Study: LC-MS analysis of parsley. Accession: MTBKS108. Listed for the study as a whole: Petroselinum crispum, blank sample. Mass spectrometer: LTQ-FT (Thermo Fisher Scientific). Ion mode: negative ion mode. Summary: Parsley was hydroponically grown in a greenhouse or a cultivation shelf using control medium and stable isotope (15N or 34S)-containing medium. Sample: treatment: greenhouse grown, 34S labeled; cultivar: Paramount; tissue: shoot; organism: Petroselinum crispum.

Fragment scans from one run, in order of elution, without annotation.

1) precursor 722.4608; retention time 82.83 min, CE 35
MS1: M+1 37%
704.2643	3
676.8026	3
676.2007	5
662.3953	100

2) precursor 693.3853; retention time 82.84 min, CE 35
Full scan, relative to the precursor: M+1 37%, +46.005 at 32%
676.2920	9
649.4670	3
648.2728	6
620.4628	3
537.3792	4
462.3027	47
461.2910	100
444.3175	17
443.2677	54
432.3387	4
415.3456	3
299.0379	4
277.2578	3
253.1731	12
249.2520	16
226.0821	15
225.1035	42
207.1385	8

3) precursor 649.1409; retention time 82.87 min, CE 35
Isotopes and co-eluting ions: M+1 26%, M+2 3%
605.2809	100

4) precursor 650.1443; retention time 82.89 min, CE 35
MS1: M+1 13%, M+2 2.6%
632.0298	7
631.0113	2
613.4799	3
606.3250	100
605.6768	12
604.4271	5
603.3182	5
589.5302	4
569.1652	3
566.1989	2
516.9455	3
512.4634	4
486.2698	3
403.1788	2
320.1400	2
290.9918	3

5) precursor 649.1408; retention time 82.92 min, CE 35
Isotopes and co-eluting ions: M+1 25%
605.2149	100
588.2554	2
502.3963	2

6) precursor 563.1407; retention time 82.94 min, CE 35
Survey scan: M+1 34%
443.0621	4
431.1518	17
269.0210	100

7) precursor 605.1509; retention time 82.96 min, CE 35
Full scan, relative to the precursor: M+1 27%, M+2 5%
563.1824	70
545.2548	30
473.2551	36
455.2155	3
443.1874	6
311.1218	5
269.0586	100

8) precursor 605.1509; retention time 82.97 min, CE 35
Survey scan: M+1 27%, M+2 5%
588.5679	2
570.0121	2
564.2166	100
563.1408	9
546.1909	56
545.1016	6
474.2636	35
473.2642	14
456.1498	4
443.9927	7
312.1838	3
311.2030	3
270.1512	73
269.0904	80

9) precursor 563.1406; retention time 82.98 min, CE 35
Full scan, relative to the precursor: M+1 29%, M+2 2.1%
443.1456	4
431.2201	18
311.1209	6
269.0568	100

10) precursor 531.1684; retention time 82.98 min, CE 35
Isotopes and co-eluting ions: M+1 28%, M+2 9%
487.2085	100
485.2025	17
385.2408	2
341.2462	2

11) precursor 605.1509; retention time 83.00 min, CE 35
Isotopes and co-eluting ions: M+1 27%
563.2212	72
545.1943	34
473.1671	34
455.2359	2
443.0916	6
311.1429	4
269.0830	100

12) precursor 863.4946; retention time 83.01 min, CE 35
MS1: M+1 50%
845.4655	100
843.1680	64
833.6798	23
816.2290	33
801.8919	32
799.1800	28
789.5543	27
769.2289	18
718.5529	18
655.8868	100
609.2195	24
563.4028	51
559.6248	25
537.4544	18
505.9998	33
493.3372	92
469.4148	30
293.1181	15

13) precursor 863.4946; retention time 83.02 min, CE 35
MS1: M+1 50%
846.8370	29
846.1717	54
845.0244	19
844.0369	64
838.4609	14
828.0250	58
821.0381	22
803.8882	59
795.4887	20
767.3602	69
766.7022	100
747.5737	23
683.8638	20
609.7598	29
596.0316	27
594.3463	15
545.4246	25
537.3782	44

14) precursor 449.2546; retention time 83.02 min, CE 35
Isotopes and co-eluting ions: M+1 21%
431.2912	98
428.9145	3
405.1397	3
281.2821	100
279.0672	3
167.0644	2

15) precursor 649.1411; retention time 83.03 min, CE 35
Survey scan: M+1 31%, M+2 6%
633.0563	4
631.0041	3
612.1366	3
606.1456	100
604.6329	3
603.4880	4
595.5416	2
572.0875	3
566.2900	2
316.3795	3

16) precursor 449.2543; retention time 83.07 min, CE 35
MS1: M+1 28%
431.3715	100
281.2155	89

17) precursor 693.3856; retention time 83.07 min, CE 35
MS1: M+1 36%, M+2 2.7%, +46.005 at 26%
675.3325	44
657.4690	3
635.2889	3
581.2769	3
548.2595	3
531.2264	4
469.2288	2
461.1889	100
457.5087	4
447.3026	4
443.3440	42
252.9270	7
249.1995	12
245.0645	4
225.2097	38
207.1611	5

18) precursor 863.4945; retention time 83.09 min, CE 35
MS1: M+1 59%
846.5128	14
844.2111	22
817.8657	100
814.1792	32
788.2254	26
768.5928	12
765.1508	26
760.9628	14
718.5070	35
657.5718	45
609.1852	18
586.3823	16
553.1203	21
545.4404	20
541.1929	29
537.1664	33
534.9558	14
375.3003	27

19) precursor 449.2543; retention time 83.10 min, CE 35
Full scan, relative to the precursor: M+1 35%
431.4128	100
403.0488	4

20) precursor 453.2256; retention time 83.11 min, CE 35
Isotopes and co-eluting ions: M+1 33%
435.4074	4
409.2716	100
407.2675	6
365.2899	4
333.1885	9
307.2993	46
305.2921	4
289.1853	27
277.0576	2
255.2716	79
163.0596	7
144.9695	42

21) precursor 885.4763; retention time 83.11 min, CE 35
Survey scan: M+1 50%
453.3087	100
307.2840	3

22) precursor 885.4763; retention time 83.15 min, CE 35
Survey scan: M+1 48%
453.2459	100
409.2435	2

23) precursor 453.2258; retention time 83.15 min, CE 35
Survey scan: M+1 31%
435.1643	4
409.3681	45
407.4117	3
391.3722	3
333.2321	6
307.2390	23
289.2367	13
287.2671	2
256.2799	25
255.2361	100
195.9557	2
163.0678	6
144.9648	22

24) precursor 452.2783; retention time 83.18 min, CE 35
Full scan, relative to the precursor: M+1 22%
434.4305	15
433.4476	16
422.0516	4
407.3499	3
391.0995	26
389.3227	12
365.4096	11
333.2254	5
307.1786	11
305.3444	12
302.0770	5
281.2798	6
269.0754	6
213.9346	83
196.0544	100
163.0440	4
155.8232	5
139.9691	3

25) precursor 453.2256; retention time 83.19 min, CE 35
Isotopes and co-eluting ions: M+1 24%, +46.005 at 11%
409.2634	18
307.3191	8
289.1945	4
256.2592	20
255.2534	100
196.1283	3
163.0543	2
145.0594	8

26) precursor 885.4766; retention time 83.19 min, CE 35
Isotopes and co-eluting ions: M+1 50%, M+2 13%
867.1115	2
453.3139	100
409.4343	3

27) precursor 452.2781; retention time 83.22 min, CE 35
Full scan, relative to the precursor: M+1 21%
255.2303	100

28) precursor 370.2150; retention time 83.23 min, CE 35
355.3552	8
352.2144	100
351.2393	29
342.2923	29
325.3987	5
313.3763	7
285.1888	9
256.1960	5
255.2226	8
229.2063	6
228.2557	43
220.1181	10
219.2024	6
216.0413	9
205.2471	21
203.2026	5
201.9579	16
149.0622	16

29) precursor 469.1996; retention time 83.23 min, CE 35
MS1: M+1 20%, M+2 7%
451.2929	24
450.2901	5
426.3457	8
425.2174	100
423.3376	6
407.4361	3
397.4200	5
379.2028	3
349.2832	7
323.1785	26
321.2489	5
319.3632	3
305.2819	10
303.0930	3
267.2375	3
200.9868	3
163.0002	25
145.0473	24

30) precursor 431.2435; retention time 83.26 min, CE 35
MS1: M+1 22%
414.4091	2
287.3488	2
286.2679	6
285.2571	3
164.0819	2
162.9994	3
147.0601	6
146.0007	55
145.0354	100
